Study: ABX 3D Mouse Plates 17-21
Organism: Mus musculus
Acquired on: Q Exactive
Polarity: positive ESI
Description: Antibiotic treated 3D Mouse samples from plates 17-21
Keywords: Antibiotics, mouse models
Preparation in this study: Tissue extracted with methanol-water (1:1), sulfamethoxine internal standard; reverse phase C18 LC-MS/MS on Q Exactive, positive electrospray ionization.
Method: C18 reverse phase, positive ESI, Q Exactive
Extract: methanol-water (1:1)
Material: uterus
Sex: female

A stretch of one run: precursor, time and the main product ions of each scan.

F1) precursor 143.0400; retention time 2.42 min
59.9306 Th, 2
60.9580 Th, 2
60.9869 Th, 2
70.9581 Th, 1
78.9971 Th, 4
84.9597 Th, 37
97.0075 Th, 23
102.0127 Th, 7
102.9483 Th, 1
102.9701 Th, 6
118.9674 Th, 18
119.9689 Th, 1
120.0234 Th, 100
120.9649 Th, 6
120.9804 Th, 1

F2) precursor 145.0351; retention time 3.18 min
62.9293 Th, 6
84.9598 Th, 14
97.0074 Th, 8
102.9701 Th, 3
103.9555 Th, 3
104.0082 Th, 3
117.0698 Th, 2
120.9648 Th, 5
121.9660 Th, 30
122.0190 Th, 100
122.9640 Th, 2
126.9551 Th, 4
145.0351 Th, 2

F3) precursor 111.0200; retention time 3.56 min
55.0182 Th, 2
55.0547 Th, 5
55.9349 Th, 12
56.9653 Th, 2
57.9353 Th, 1
66.9520 Th, 1
68.9629 Th, 6
69.9342 Th, 31
70.9420 Th, 28
70.9581 Th, 84
72.9372 Th, 2
83.0491 Th, 2
87.0039 Th, 21
88.0042 Th, 100
88.9523 Th, 12
88.9683 Th, 30
89.0018 Th, 17
90.9478 Th, 3
93.0695 Th, 2
97.0094 Th, 38
98.0072 Th, 6
106.0151 Th, 2
106.1170 Th, 2
106.9628 Th, 2
106.9792 Th, 2

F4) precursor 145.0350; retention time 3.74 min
62.9294 Th, 8
78.9971 Th, 2
84.9597 Th, 11
97.0075 Th, 9
103.9553 Th, 4
104.0084 Th, 4
117.0698 Th, 2
120.0236 Th, 2
120.9647 Th, 5
121.9660 Th, 34
122.0191 Th, 100
122.9644 Th, 2
126.9551 Th, 3
145.0353 Th, 2

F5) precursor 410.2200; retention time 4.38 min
56.0720 Th, 3
98.1163 Th, 3
158.9886 Th, 3
218.8132 Th, 4
229.0739 Th, 24
241.1128 Th, 5
247.0848 Th, 6
269.1050 Th, 25
280.9118 Th, 4
333.1740 Th, 19
351.1845 Th, 20
361.2530 Th, 4
366.9930 Th, 4
369.1947 Th, 100
376.1861 Th, 4
387.2068 Th, 39
388.2097 Th, 4
388.2768 Th, 4

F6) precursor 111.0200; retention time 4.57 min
55.0182 Th, 4
55.0547 Th, 12
55.9348 Th, 9
57.9352 Th, 1
67.0544 Th, 3
68.0580 Th, 6
68.9627 Th, 3
69.0336 Th, 1
69.9343 Th, 32
69.9974 Th, 1
70.9420 Th, 29
70.9581 Th, 90
72.9372 Th, 2
77.9989 Th, 8
78.9990 Th, 2
83.0492 Th, 3
86.9734 Th, 2
87.0040 Th, 65
88.0042 Th, 100
88.0794 Th, 1
88.9523 Th, 13
88.9684 Th, 25
89.0018 Th, 26
90.9473 Th, 3
93.0697 Th, 3
96.0096 Th, 2
97.0094 Th, 53
98.0071 Th, 10
106.9790 Th, 2

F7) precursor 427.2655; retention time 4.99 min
352.3874 Th, 7
410.2896 Th, 15
427.2649 Th, 100

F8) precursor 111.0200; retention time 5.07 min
55.0546 Th, 4
55.9349 Th, 5
67.0545 Th, 2
68.0578 Th, 2
68.9630 Th, 1
69.9342 Th, 9
70.9420 Th, 29
70.9581 Th, 32
72.9373 Th, 4
77.9988 Th, 16
78.9987 Th, 1
83.0490 Th, 1
87.0040 Th, 100
88.0042 Th, 65
88.9525 Th, 9
88.9684 Th, 11
89.0017 Th, 9
90.9476 Th, 4
96.0093 Th, 6
97.0094 Th, 28
98.0070 Th, 4
106.0145 Th, 1

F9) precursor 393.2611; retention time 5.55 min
65.9851 Th, 4
86.0312 Th, 4
206.8746 Th, 4
243.0893 Th, 5
245.1692 Th, 4
258.9734 Th, 4
333.1728 Th, 6
334.1771 Th, 6
335.3032 Th, 4
351.1840 Th, 36
352.1886 Th, 19
353.1956 Th, 6
369.1952 Th, 17
393.2620 Th, 100

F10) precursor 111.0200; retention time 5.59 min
55.0183 Th, 4
55.0547 Th, 7
55.9348 Th, 3
67.0546 Th, 4
68.0579 Th, 3
69.0701 Th, 3
69.9342 Th, 5
70.9420 Th, 20
70.9581 Th, 17
72.9372 Th, 4
77.9988 Th, 15
78.9990 Th, 2
82.0732 Th, 1
83.0492 Th, 1
87.0040 Th, 100
88.0042 Th, 66
88.9524 Th, 6
88.9684 Th, 8
89.0018 Th, 10
90.9475 Th, 3
91.0542 Th, 1
93.0697 Th, 4
96.0092 Th, 8
97.0094 Th, 32
98.0071 Th, 4

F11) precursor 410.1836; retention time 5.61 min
63.9417 Th, 17
100.0651 Th, 21
174.9893 Th, 31
185.0108 Th, 32
189.0057 Th, 100
203.0222 Th, 27
244.9051 Th, 23
273.0623 Th, 31
351.1473 Th, 30
369.1555 Th, 44

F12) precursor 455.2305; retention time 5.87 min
88.9522 Th, 5
282.2782 Th, 9
309.0180 Th, 6
317.1776 Th, 48
335.1883 Th, 100
336.1933 Th, 12
452.0845 Th, 6

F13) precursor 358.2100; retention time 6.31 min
51.0686 Th, 1
56.9654 Th, 2
60.9710 Th, 1
95.8743 Th, 2
241.9709 Th, 2
256.2308 Th, 2
280.8430 Th, 2
317.1784 Th, 53
318.1803 Th, 2
333.1737 Th, 2
335.1887 Th, 100
336.1920 Th, 9
353.1996 Th, 11
358.2056 Th, 2

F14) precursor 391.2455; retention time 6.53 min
147.8900 Th, 2
152.1053 Th, 2
167.0362 Th, 2
199.0260 Th, 3
256.0996 Th, 3
278.0760 Th, 3
349.1466 Th, 9
350.1492 Th, 12
351.1460 Th, 20
351.1837 Th, 7
367.1566 Th, 3
368.1590 Th, 5
369.1551 Th, 5
369.1965 Th, 4
391.2451 Th, 100

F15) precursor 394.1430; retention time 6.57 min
86.0962 Th, 56
97.1011 Th, 56
106.0389 Th, 59
139.0253 Th, 64
156.0415 Th, 71
183.9374 Th, 58
234.8741 Th, 67
343.1877 Th, 67
348.4158 Th, 56
353.1416 Th, 100

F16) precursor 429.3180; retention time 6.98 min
69.0703 Th, 2
144.1108 Th, 2
184.0731 Th, 12
412.8133 Th, 2
418.1794 Th, 2
429.3180 Th, 100

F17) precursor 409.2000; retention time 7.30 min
72.9375 Th, 3
81.0703 Th, 1
90.9476 Th, 2
128.9638 Th, 1
146.9739 Th, 1
237.0577 Th, 3
255.0682 Th, 3
283.1140 Th, 2
331.1346 Th, 6
333.1504 Th, 22
334.1615 Th, 4
335.1661 Th, 100
336.1693 Th, 11
351.1623 Th, 2
353.1789 Th, 2
376.1921 Th, 1
409.2036 Th, 3

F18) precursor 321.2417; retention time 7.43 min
55.0184 Th, 8
55.0545 Th, 6
57.0704 Th, 6
67.0542 Th, 9
69.0701 Th, 5
75.1022 Th, 5
79.0541 Th, 10
81.0698 Th, 27
83.0855 Th, 10
91.0541 Th, 8
93.0698 Th, 12
94.9881 Th, 5
95.0493 Th, 8
95.0855 Th, 22
97.1013 Th, 10
105.0697 Th, 7
107.0489 Th, 6
107.0856 Th, 10
109.1012 Th, 7
119.0851 Th, 21
121.0646 Th, 6
121.1008 Th, 11
123.0803 Th, 23
125.0958 Th, 33
131.0856 Th, 10
133.1012 Th, 20
135.0803 Th, 7
137.0956 Th, 6
145.1014 Th, 10
151.1114 Th, 14
201.1630 Th, 6
219.1747 Th, 40
275.2009 Th, 39
293.2117 Th, 7
297.8594 Th, 7
321.2398 Th, 100

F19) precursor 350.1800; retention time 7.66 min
55.0547 Th, 3
55.9348 Th, 4
69.0702 Th, 2
71.9297 Th, 2
72.9372 Th, 8
79.0546 Th, 2
79.0939 Th, 2
81.0699 Th, 3
90.9475 Th, 4
151.1133 Th, 2
151.9773 Th, 2
179.1451 Th, 2
235.1302 Th, 4
251.0705 Th, 2
269.0828 Th, 2
305.1184 Th, 11
307.1342 Th, 50
308.1434 Th, 9
309.1502 Th, 100
310.1539 Th, 5
325.1461 Th, 4
326.1587 Th, 3
327.1610 Th, 85
328.1659 Th, 3
350.1752 Th, 4

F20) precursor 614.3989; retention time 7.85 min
55.9348 Th, 26
71.9295 Th, 5
72.9374 Th, 17
89.0596 Th, 5
90.9476 Th, 20
133.9658 Th, 5
151.9778 Th, 6
165.9715 Th, 6
199.0273 Th, 5
275.0732 Th, 8
277.0886 Th, 18
278.0961 Th, 7
295.0994 Th, 7
316.0230 Th, 5
332.1452 Th, 6
334.1589 Th, 100
335.1627 Th, 18

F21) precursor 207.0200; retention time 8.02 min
74.9377 Th, 1
84.9458 Th, 1
84.9595 Th, 2
113.9638 Th, 3
115.9639 Th, 100
116.9722 Th, 4
133.9745 Th, 26
142.9745 Th, 1
156.9907 Th, 4
165.9906 Th, 7
184.0014 Th, 11

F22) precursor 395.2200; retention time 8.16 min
116.9719 Th, 30
116.9844 Th, 22
130.9998 Th, 15
140.0007 Th, 7
143.0007 Th, 9
145.0156 Th, 23
155.0366 Th, 4
156.9797 Th, 4
157.0163 Th, 13
158.9949 Th, 34
159.0322 Th, 4
167.0369 Th, 13
169.0525 Th, 4
170.9946 Th, 23
173.0105 Th, 52
174.9899 Th, 52
177.0051 Th, 35
181.0514 Th, 15
185.0104 Th, 16
187.0258 Th, 18
189.0054 Th, 61
191.0210 Th, 15
195.0685 Th, 12
199.0270 Th, 14
203.0213 Th, 17
209.0839 Th, 18
213.0423 Th, 5
311.1506 Th, 4
313.1671 Th, 48
330.1792 Th, 14
331.1776 Th, 100
332.1816 Th, 10
348.1931 Th, 4
349.1882 Th, 47
354.1944 Th, 7
367.2010 Th, 8

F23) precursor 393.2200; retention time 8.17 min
70.9583 Th, 1
72.9375 Th, 2
94.0003 Th, 1
151.0201 Th, 1
165.2052 Th, 1
184.0733 Th, 1
257.0864 Th, 1
307.1352 Th, 12
309.1501 Th, 23
310.1631 Th, 1
311.1656 Th, 23
325.1474 Th, 5
327.1611 Th, 9
328.1801 Th, 6
329.1767 Th, 100
330.1784 Th, 8
346.1923 Th, 2
347.1879 Th, 31
347.4220 Th, 1
348.1917 Th, 2
352.1927 Th, 2

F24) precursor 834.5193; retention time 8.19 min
56.9186 Th, 1
56.9715 Th, 1
57.0704 Th, 2
60.0814 Th, 1
86.0964 Th, 28
122.0897 Th, 1
125.0000 Th, 3
146.9386 Th, 1
146.9820 Th, 10
184.0731 Th, 100
185.0776 Th, 7
424.9370 Th, 2
473.5085 Th, 2
503.2458 Th, 2
575.7604 Th, 1
651.4552 Th, 2
758.6777 Th, 2
758.8138 Th, 2

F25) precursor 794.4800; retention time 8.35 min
86.0964 Th, 34
146.9815 Th, 22
184.0732 Th, 100
185.0760 Th, 22
186.0779 Th, 11
191.1874 Th, 5
197.0512 Th, 5
237.0125 Th, 6
397.9525 Th, 6
451.3569 Th, 5

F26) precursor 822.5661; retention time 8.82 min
86.0963 Th, 45
93.0384 Th, 6
99.9608 Th, 5
120.8325 Th, 5
146.9821 Th, 10
184.0734 Th, 100
185.0765 Th, 7
186.0791 Th, 6
190.8162 Th, 6
319.1936 Th, 6
639.4937 Th, 6
640.5051 Th, 8

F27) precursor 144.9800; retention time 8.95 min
62.9294 Th, 20
103.9555 Th, 12
120.9649 Th, 2
121.9661 Th, 100
144.9821 Th, 4

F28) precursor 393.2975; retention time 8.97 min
184.0738 Th, 23
237.9649 Th, 6
311.1698 Th, 7
329.1778 Th, 11
393.2976 Th, 100

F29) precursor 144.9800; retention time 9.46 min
62.9294 Th, 20
103.9555 Th, 12
120.9649 Th, 1
121.9661 Th, 100
144.9820 Th, 5

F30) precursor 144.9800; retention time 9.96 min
62.9294 Th, 21
103.9554 Th, 13
120.9648 Th, 1
121.9660 Th, 100
144.9818 Th, 4

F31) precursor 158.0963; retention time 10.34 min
86.9389 Th, 4
90.9766 Th, 17
102.0916 Th, 5
110.0831 Th, 4
158.0962 Th, 100

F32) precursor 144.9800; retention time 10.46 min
62.9294 Th, 18
103.9554 Th, 11
121.9660 Th, 100
122.9696 Th, 1
131.9616 Th, 1
144.9819 Th, 5

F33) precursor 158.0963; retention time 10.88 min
90.9766 Th, 35
102.0908 Th, 5
117.9591 Th, 7
158.0964 Th, 100

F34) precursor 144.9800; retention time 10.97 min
62.9294 Th, 19
103.9554 Th, 13
121.9660 Th, 100
144.9819 Th, 5

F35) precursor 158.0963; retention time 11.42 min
90.9765 Th, 19
102.0909 Th, 4
105.0751 Th, 4
113.1110 Th, 4
117.9590 Th, 4
158.0963 Th, 100

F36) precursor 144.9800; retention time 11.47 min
62.9294 Th, 18
103.9554 Th, 11
121.9660 Th, 100
144.9819 Th, 4

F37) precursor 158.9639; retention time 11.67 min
90.9765 Th, 100
99.0447 Th, 6

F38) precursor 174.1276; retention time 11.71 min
132.0806 Th, 20
174.1273 Th, 100
